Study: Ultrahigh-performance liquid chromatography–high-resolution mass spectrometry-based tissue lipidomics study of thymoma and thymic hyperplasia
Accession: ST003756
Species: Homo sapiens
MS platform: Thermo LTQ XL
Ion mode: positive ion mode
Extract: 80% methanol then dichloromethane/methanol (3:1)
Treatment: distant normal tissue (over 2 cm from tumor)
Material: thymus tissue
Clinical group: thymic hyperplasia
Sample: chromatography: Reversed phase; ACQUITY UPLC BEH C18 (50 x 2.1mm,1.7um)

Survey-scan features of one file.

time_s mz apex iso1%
436 610.202 3.3e3 -
437 438.466 1.2e4 34
437 796.583 8.3e3 66
437 429.355 4.1e3 -
437 176.107 3.8e3 -
437 767.698 3.3e3 -
438 614.177 1.0e4 -
438 430.380 5.5e3 -
438 610.210 3.9e3 -
439 324.217 5.9e3 -
439 429.360 4.0e3 -
439 638.214 3.4e3 -
439 296.186 2.7e3 -
440 384.332 8.5e3 -
441 615.176 3.4e3 -
441 339.329 2.8e3 -
442 568.566 2.2e4 32
442 158.118 4.2e3 -
442 141.138 2.5e3 -
442 161.107 2.5e3 -
443 767.540 5.8e3 -
443 134.987 5.7e3 -
443 610.167 2.8e3 -
444 429.344 4.8e3 -
444 138.091 4.1e3 -
444 429.385 3.8e3 -
444 186.149 2.9e3 -
447 213.005 3.5e3 -
447 516.425 2.8e3 -
447 334.112 2.7e3 -
448 385.361 3.2e3 -
449 742.524 3.8e3 -
449 294.982 3.3e3 -
449 718.574 3.3e3 -
450 764.554 5.1e3 53
450 743.601 5.0e3 -
450 531.496 4.3e3 55
450 338.323 3.9e3 -
450 800.579 3.7e3 -
450 966.006 3.3e3 -
451 384.332 6.3e3 -
451 780.633 4.4e3 -
451 236.114 3.9e3 -
452 794.605 4.5e4 46
452 152.071 5.9e3 -
452 429.367 3.5e3 -
453 742.599 9.2e3 -
453 429.377 5.4e3 -
453 384.323 5.3e3 -
453 742.513 4.8e3 -
453 600.520 4.6e3 -
453 742.636 4.5e3 -
453 610.198 3.3e3 -
453 436.349 2.5e3 -
454 660.639 3.2e3 -
455 788.541 1.1e4 -
455 429.393 1.0e4 -
455 181.102 3.5e3 -
455 430.421 3.1e3 -
455 840.495 2.7e3 -
455 904.926 2.7e3 -
456 522.523 9.7e3 33
456 198.278 9.0e3 -
456 572.487 3.9e3 -
456 428.384 3.3e3 -
456 742.622 2.7e3 -
456 107.352 2.5e3 -
457 429.425 3.6e3 -
457 488.393 2.9e3 -
457 213.005 2.7e3 -
457 128.070 2.6e3 -
458 384.336 1.0e4 -
458 124.039 3.5e3 -
458 384.384 2.7e3 -
458 380.316 2.5e3 -
459 746.508 7.1e3 41
460 767.685 1.1e4 -
460 200.147 6.9e3 -
460 428.392 4.3e3 -
460 594.581 3.2e3 -
460 789.666 3.2e3 -
460 781.637 2.5e3 -
461 508.581 1.9e4 32
461 429.393 9.9e3 34
461 521.583 7.4e3 -
461 384.327 4.9e3 -
461 429.378 4.4e3 -
461 429.434 4.0e3 -
461 338.319 3.6e3 -
462 191.086 5.1e3 -
462 218.139 4.9e3 -
462 724.556 4.8e3 -
462 724.509 4.3e3 -
462 429.432 4.2e3 -
462 113.071 2.6e3 -
463 674.510 5.4e3 -
463 102.124 3.2e3 -
463 152.071 3.1e3 -
463 538.519 3.0e3 -
463 265.144 3.0e3 -
464 200.150 7.1e3 -
464 789.546 4.9e3 -
464 1158.013 4.6e3 -
464 171.067 3.7e3 -
464 429.367 3.5e3 -
464 768.554 3.4e3 -
464 331.340 3.1e3 -
465 810.599 4.1e4 44
465 520.580 2.7e4 -
465 198.275 1.0e4 -
465 772.522 3.0e3 -
465 352.321 2.6e3 -
465 523.599 2.6e3 -
466 736.541 1.7e4 61
466 338.333 6.2e3 -
466 1001.790 5.9e3 -
466 1068.774 3.4e3 -
467 701.408 7.6e3 46
467 1157.011 4.1e3 -
467 610.539 3.7e3 -
467 166.086 3.6e3 -
467 777.571 3.4e3 -
467 117.102 3.0e3 -
467 334.112 2.5e3 -
468 764.573 1.2e4 54
468 685.435 1.1e4 54
468 1091.850 6.0e3 87
468 722.525 5.1e3 50
468 139.058 4.0e3 -
468 583.511 3.4e3 -
468 406.336 2.9e3 -
468 133.105 2.9e3 -
468 618.254 2.5e3 -
469 145.017 4.3e3 -
469 758.590 4.0e3 -
469 750.516 3.8e3 -
469 380.316 3.1e3 -
469 300.202 2.8e3 -
470 1046.793 1.6e4 81
470 731.490 6.0e3 45
470 607.371 4.9e3 -
470 413.265 4.5e3 -
470 432.238 3.9e3 -
470 119.089 3.1e3 -
470 734.526 2.7e3 -
470 235.181 2.5e3 -
471 582.508 9.9e3 -
471 1000.787 6.5e3 -
471 851.548 3.4e3 -
472 551.300 4.2e3 51
472 1183.026 3.1e3 97
472 209.096 2.9e3 -
473 200.144 5.5e3 -
473 680.510 4.3e3 -
473 709.542 3.7e3 -
473 613.187 3.6e3 -
473 307.055 2.5e3 -
473 118.122 2.5e3 -
474 742.548 7.7e3 -
474 612.191 4.4e3 -
474 471.414 3.7e3 -
474 384.325 3.6e3 -
474 270.207 3.2e3 -
474 296.186 3.0e3 -
475 123.091 5.7e3 -
475 272.938 3.1e3 -
477 172.064 3.5e3 -
477 136.061 3.2e3 -
477 607.378 3.1e3 -
479 385.341 6.3e3 -
479 792.600 2.5e3 -
480 776.557 6.8e3 58
480 187.047 3.7e3 -
480 772.622 3.5e3 -
481 429.393 1.4e4 26
481 385.360 4.7e3 -
481 151.061 3.3e3 -
482 560.500 1.3e4 -
482 198.279 1.0e4 -
482 300.202 3.2e3 -
482 129.102 3.0e3 -
483 520.508 2.0e4 38
483 921.858 1.2e4 53
483 700.507 1.1e4 42
483 198.275 9.2e3 -
483 700.571 4.7e3 -
483 784.480 4.4e3 -
483 209.154 4.0e3 -
484 722.509 1.2e4 38
484 701.556 6.0e3 -
484 429.351 5.8e3 -
484 752.559 4.9e3 67
484 429.384 2.7e3 -
485 943.840 5.9e3 -
485 428.336 5.7e3 -
485 734.640 5.3e3 -
485 384.324 4.2e3 -
485 904.468 4.1e3 -
485 676.679 3.8e3 -
485 788.499 3.7e3 -
485 231.971 3.5e3 -
485 522.524 3.1e3 -
485 683.519 2.6e3 -
485 186.149 2.6e3 -
486 508.580 1.7e4 -
486 561.502 5.2e3 -
486 816.495 4.5e3 -
486 205.086 4.0e3 -
486 386.761 3.6e3 -
486 738.581 3.4e3 -
486 762.543 3.2e3 -
486 175.134 2.8e3 -
487 700.501 1.1e4 -
487 735.599 9.8e3 -
487 102.126 9.3e3 -
487 200.150 8.1e3 -
487 700.578 4.4e3 -
487 836.604 3.0e3 -
487 178.159 2.9e3 -
488 767.685 2.0e4 -
488 384.336 1.8e4 22
488 608.524 1.7e4 -
488 273.494 5.1e3 -
488 429.367 4.4e3 -
488 637.559 4.4e3 -
488 769.692 3.2e3 -
488 338.315 3.0e3 -
488 704.558 2.5e3 -
489 756.550 1.0e4 -
489 851.542 5.3e3 -
489 636.555 5.1e3 -
489 183.645 5.0e3 -
489 818.521 4.0e3 -
489 445.400 2.8e3 -
490 734.528 1.0e4 54
490 756.589 5.9e3 -
490 181.101 3.6e3 -
490 850.537 3.4e3 -
490 118.122 3.3e3 -
491 734.616 9.8e3 50
491 730.537 3.6e3 -
491 413.381 3.3e3 -
491 780.588 3.3e3 -
491 190.106 2.9e3 -
491 296.259 2.6e3 -
492 792.552 3.1e4 54
492 200.147 8.0e3 -
492 384.365 6.8e3 -
492 757.554 5.5e3 -
492 429.426 5.3e3 -
492 798.599 3.7e3 -
492 174.055 2.8e3 -
492 1001.789 2.8e3 -
492 384.312 2.7e3 -
492 198.197 2.6e3 -
492 660.640 2.6e3 -
493 609.527 7.8e3 -
493 423.306 7.6e3 -
493 429.334 6.0e3 -
493 749.529 4.0e3 -
493 128.070 3.3e3 -
493 731.587 2.9e3 -
494 384.337 1.5e4 -
494 338.331 7.5e3 -
495 198.278 1.3e4 -
495 768.552 8.3e3 57
495 760.679 7.7e3 45
495 241.501 2.9e3 -
495 198.359 2.9e3 -
496 564.534 4.1e4 30
496 760.654 1.1e4 49
496 760.513 9.2e3 58
496 760.730 4.3e3 -
496 400.271 3.8e3 -
496 618.238 3.6e3 -
496 334.112 2.6e3 -
497 760.419 4.2e3 95
497 151.096 3.9e3 -
498 782.566 2.2e4 61
498 429.417 1.3e4 27
498 832.581 5.0e3 -
498 283.283 4.8e3 -
498 761.669 4.6e3 -
498 428.384 4.0e3 -
498 798.539 3.9e3 -
498 944.541 3.8e3 -
498 780.058 3.4e3 -
498 760.873 2.6e3 -
499 190.149 8.0e3 -
499 161.071 5.1e3 -
499 339.333 4.2e3 -
499 844.535 4.1e3 -
499 338.322 3.8e3 -
499 178.037 3.8e3 -
499 315.430 3.3e3 -
499 916.555 2.5e3 -
500 384.356 1.6e4 -
500 198.280 1.4e4 -
500 810.566 1.0e4 54
500 200.150 9.9e3 -
500 789.667 9.4e3 54
500 609.592 5.2e3 -
500 229.199 3.9e3 -
500 190.400 3.5e3 -
500 1000.786 3.2e3 -
500 131.118 3.1e3 -
500 904.589 3.0e3 -
500 232.050 2.6e3 -
500 432.238 2.6e3 -
500 161.107 2.6e3 -
501 760.668 8.8e3 -
501 760.488 7.8e3 41
501 758.634 5.9e3 -
501 800.587 5.7e3 -
501 384.367 5.7e3 -
501 876.551 5.4e3 54
501 399.769 5.4e3 -
501 761.513 4.7e3 -
501 384.324 4.4e3 -
501 300.202 2.9e3 -
501 408.335 2.6e3 -
502 757.621 2.0e4 39
502 760.526 1.0e4 46
502 200.152 8.1e3 -
502 760.711 5.4e3 -
502 655.468 5.3e3 -
502 274.018 3.8e3 -
502 118.122 3.7e3 -
502 312.017 3.1e3 -
503 836.615 4.0e4 40
503 760.541 8.2e3 -
503 738.542 7.2e3 42
503 639.495 6.7e3 44
503 760.678 5.5e3 -
503 429.329 5.0e3 -
503 835.820 4.0e3 -
503 783.637 3.1e3 -
503 426.321 2.5e3 -
504 662.571 2.7e4 41
504 760.642 7.8e3 52
505 200.146 7.7e3 -
505 360.362 3.4e3 -
507 338.325 5.3e3 -
507 736.542 2.8e3 -
508 401.410 4.6e3 -
508 777.563 2.7e3 -
508 811.574 2.6e3 -
509 608.524 2.1e4 -
509 198.272 1.1e4 -
509 408.335 3.1e3 -
509 782.578 3.1e3 -
509 339.337 3.0e3 -
510 428.386 5.7e3 -
510 636.556 5.5e3 -
510 100.075 3.6e3 -
510 383.399 3.6e3 -
510 792.565 3.3e3 -
510 284.295 3.1e3 -
510 738.624 2.7e3 -
511 809.651 5.0e3 -
511 796.619 4.0e3 -
511 205.086 3.5e3 -
511 429.432 3.2e3 -
511 186.149 2.5e3 -
512 701.548 5.1e3 -
512 141.113 4.2e3 -
512 746.570 2.6e3 -
512 444.423 2.6e3 -
513 471.415 2.9e3 -
513 129.102 2.6e3 -
514 429.373 4.1e3 -
515 384.366 5.0e3 -
515 760.637 4.9e3 -
515 338.320 4.3e3 -
515 733.619 3.7e3 -
516 734.608 5.4e3 -
516 409.017 3.3e3 -
516 284.332 2.8e3 -
516 111.055 2.6e3 -
517 344.228 2.8e3 -
518 198.277 1.3e4 -
518 756.589 1.1e4 56
518 385.361 3.2e3 -
518 488.393 2.7e3 -
519 338.332 7.8e3 -
519 429.341 5.3e3 -
519 966.011 4.3e3 -
519 213.005 3.5e3 -
519 113.071 3.4e3 -
519 152.071 3.1e3 -
520 559.517 4.0e3 -
520 429.378 4.0e3 -
520 795.607 3.0e3 -
521 429.435 3.9e3 -
521 413.266 3.4e3 -
521 139.050 3.4e3 -
521 209.097 3.2e3 -
521 205.086 3.1e3 -
521 429.367 3.0e3 -
521 760.506 3.0e3 -
